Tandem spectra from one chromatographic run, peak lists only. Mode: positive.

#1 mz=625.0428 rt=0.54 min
622.0288 100
623.0317 18
540.0059 10
477.9891 4
558.0165 3
475.9925 2

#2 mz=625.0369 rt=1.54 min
622.0291 100
623.0317 17
540.0058 10
477.9888 4
558.0165 4

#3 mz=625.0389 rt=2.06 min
622.0290 100
623.0312 17
540.0056 10
477.9885 4
558.0162 3
475.9916 2

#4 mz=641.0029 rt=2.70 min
602.0222 100
603.0222 12
582.0131 10
641.0005 7
518.0032 6
539.9930 5
538.0092 5
604.0278 5
562.0151 5
622.0333 5

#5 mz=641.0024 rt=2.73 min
602.0233 100
603.0266 17
582.0115 9
637.9767 8
641.0066 8
622.0278 7
604.0369 7
518.0019 6
538.0203 6
562.0081 5
540.0072 5

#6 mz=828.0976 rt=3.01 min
129.1015 100
213.0851 20
84.0806 19
226.1164 19
244.1272 18
240.1329 14
102.0559 14
313.1811 14
183.1500 13
130.1046 12
217.0822 10
828.0979 9
258.1060 8
373.1693 8
774.1689 8
491.2162 7
185.0916 7
216.1332 7
201.0907 7
198.1263 7
86.0977 7
195.0780 7
619.3113 7
211.1460 6
209.0904 6
585.2394 6
544.2186 6
822.4003 6
344.1235 6
106.0508 6
442.2234 6
355.1633 6
543.2766 6
622.0229 6
243.1326 5
187.1435 5

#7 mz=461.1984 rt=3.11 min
461.1975 100
459.1833 41
133.0831 3

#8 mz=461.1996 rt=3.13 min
461.1991 100
459.1867 38

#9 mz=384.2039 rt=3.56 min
384.2027 100
381.7015 36
331.2157 27
313.2070 22
133.0845 16
89.0614 16

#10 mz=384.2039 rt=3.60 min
205.1302 100
183.1485 28
178.1189 14
156.1396 12
72.0829 5
206.1337 4
157.1413 3
196.1293 3
184.1510 3

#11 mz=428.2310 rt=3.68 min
428.2316 100
425.2241 21
425.7231 15
426.2255 6
251.0790 6
89.0637 5
144.0755 5
133.0853 5
207.0535 5
425.1852 4
177.1093 4
403.7125 4
321.1198 4
403.2131 3

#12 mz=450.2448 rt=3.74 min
450.2441 100
447.7394 16
447.2343 11
89.0593 7
133.0825 6
155.0682 4
277.0978 4
221.1371 4
448.2304 3
425.2246 3
284.1398 3
174.0712 3
251.0792 3
144.0776 3
207.0511 3
285.1903 3

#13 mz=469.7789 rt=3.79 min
89.0624 100
177.1126 43
133.0880 37

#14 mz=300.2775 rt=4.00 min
140.1437 100
235.1658 75
209.1487 64
275.1960 30
261.1807 26
171.1245 16
123.1177 14
263.7327 13
58.0701 12
236.1670 12
259.1642 10
141.1465 9
102.0898 8
179.0994 7
210.1498 7
84.0838 6
145.0492 6
202.1057 6
227.1885 5
165.0887 5
216.1318 5
153.0867 5
165.0487 5
260.9177 5
230.9326 5

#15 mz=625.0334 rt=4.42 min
622.0294 100
623.0321 18
540.0060 10
477.9886 4
558.0164 4
475.9926 2

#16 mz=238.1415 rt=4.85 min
178.1219 100
136.1106 24
148.0743 21
179.1267 11
238.1446 11
109.0632 8
150.1280 6
108.0790 5
137.1133 5
149.0810 5
119.0867 5
137.0944 4
135.1039 3
94.0642 3
162.0915 2
121.0892 2
95.0763 2

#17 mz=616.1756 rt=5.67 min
616.1763 100
557.1638 32
540.0062 17
558.1636 13
614.1835 7
477.9896 7
558.0176 6
475.9930 6
455.9856 5
559.1681 3
555.1708 2
393.9676 2
331.9549 2
351.9590 2
415.9691 2
290.9264 2
498.1479 2
411.9877 1
543.1428 1
395.9625 1
413.9743 1
373.9690 1
168.0014 1

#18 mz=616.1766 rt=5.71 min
616.1774 100
557.1630 29
558.1680 10
614.1811 7
559.1700 2
555.1666 2
540.0061 2
437.1941 1
558.0166 1
477.9939 1
556.1711 1
393.9694 1
475.9938 1
498.1512 1

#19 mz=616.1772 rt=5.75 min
616.1779 100
557.1637 33
558.1667 14
614.1824 7
555.1680 3
559.1694 2
498.1497 2
540.0034 2
556.1700 1
543.1470 1
499.1537 1
477.9869 1
558.0184 1

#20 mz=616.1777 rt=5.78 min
616.1774 100
557.1633 32
558.1665 13
614.1832 7
559.1699 2
555.1647 2
540.0056 1
498.1493 1
556.1669 1
543.1481 1

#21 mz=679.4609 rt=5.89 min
679.4576 100
437.1925 18
521.1414 12
438.1974 10
617.1882 9
656.1716 7
184.0728 6
616.1797 5

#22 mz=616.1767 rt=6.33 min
616.1783 100
557.1641 28
540.0038 16
614.1746 13
558.1689 9
477.9872 7
475.9928 6
558.0208 6
455.9888 4
393.9641 4
573.1556 3
415.9752 3
559.1774 2
267.9508 2
184.0764 2

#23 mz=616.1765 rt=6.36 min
616.1776 100
557.1620 27
540.0036 16
558.0150 13
558.1653 11
614.1810 10
477.9895 6
393.9688 6
475.9882 5
415.9661 4
184.0732 4
331.9444 4
395.9647 3
477.9503 3
499.1592 3
291.9411 3
289.9381 3
411.9785 3
455.9857 3

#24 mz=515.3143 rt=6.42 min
459.2484 100
104.1075 44
313.2730 25
146.9810 18
460.2515 15
86.0978 6
478.3277 5
184.0716 4
515.3135 3
314.2784 3
105.1097 3
485.7731 3

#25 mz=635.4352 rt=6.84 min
635.4343 100
184.0729 16
632.3827 9
633.3386 7
633.3945 5
226.9547 2

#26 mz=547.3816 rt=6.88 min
547.3821 100
146.9813 58
341.3039 57
487.2800 48
184.0721 41
461.2659 32
488.2787 15
342.3087 10
86.0965 10
462.2635 9
207.9969 5
443.2468 5
195.0006 5
285.2773 4
124.9983 4

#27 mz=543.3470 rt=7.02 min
487.2800 100
104.1070 43
341.3053 18
146.9809 17
488.2825 17
86.0978 6
506.3596 4
342.3077 4
543.3452 3
184.0726 3
443.2538 3

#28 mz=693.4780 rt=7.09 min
693.4773 100
184.0724 14
288.9288 2
341.2997 1

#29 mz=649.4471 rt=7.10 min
649.4495 100
184.0709 13
647.6890 1
509.3831 1

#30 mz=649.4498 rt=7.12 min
649.4489 100
184.0725 11
647.2026 3
646.4041 2

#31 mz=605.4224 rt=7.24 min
605.4242 100
184.0715 21

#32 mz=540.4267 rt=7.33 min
340.3204 100
283.2621 39
184.0728 33
540.4266 24
341.3216 24
123.1160 22
366.3367 7
102.0903 7
104.1082 7
538.3849 7
340.2684 4
185.0780 3
284.2725 3
300.2850 3
355.3210 3
95.0855 3

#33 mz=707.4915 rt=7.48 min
707.4898 100
184.0725 40
685.3956 6

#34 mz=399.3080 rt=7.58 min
399.3080 100
175.0129 1
231.0782 1
131.0858 1
217.1087 1

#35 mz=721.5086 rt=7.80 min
721.5077 100
184.0718 80
185.0760 9
519.2590 4
283.0183 2

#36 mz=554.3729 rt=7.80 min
554.3724 100
299.1960 9
184.0723 6
426.3279 5
425.8129 4
551.3610 4
340.3208 4
226.9492 3
437.1999 3

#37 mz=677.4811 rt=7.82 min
677.4810 100
184.0724 10

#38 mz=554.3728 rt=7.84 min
554.3730 100
184.0741 5
331.2123 4

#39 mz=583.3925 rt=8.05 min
583.3932 100
133.0850 5
184.0730 4
558.0142 4
371.2264 3

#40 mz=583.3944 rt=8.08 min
583.3970 100
558.0165 4

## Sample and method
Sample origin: Mus musculus
Instrument: impact
Preparation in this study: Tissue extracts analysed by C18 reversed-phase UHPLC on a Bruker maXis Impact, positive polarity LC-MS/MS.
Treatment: Candida colonization
Material: cervix
Method: C18 RP-UHPLC positive maXis Impact
Keywords: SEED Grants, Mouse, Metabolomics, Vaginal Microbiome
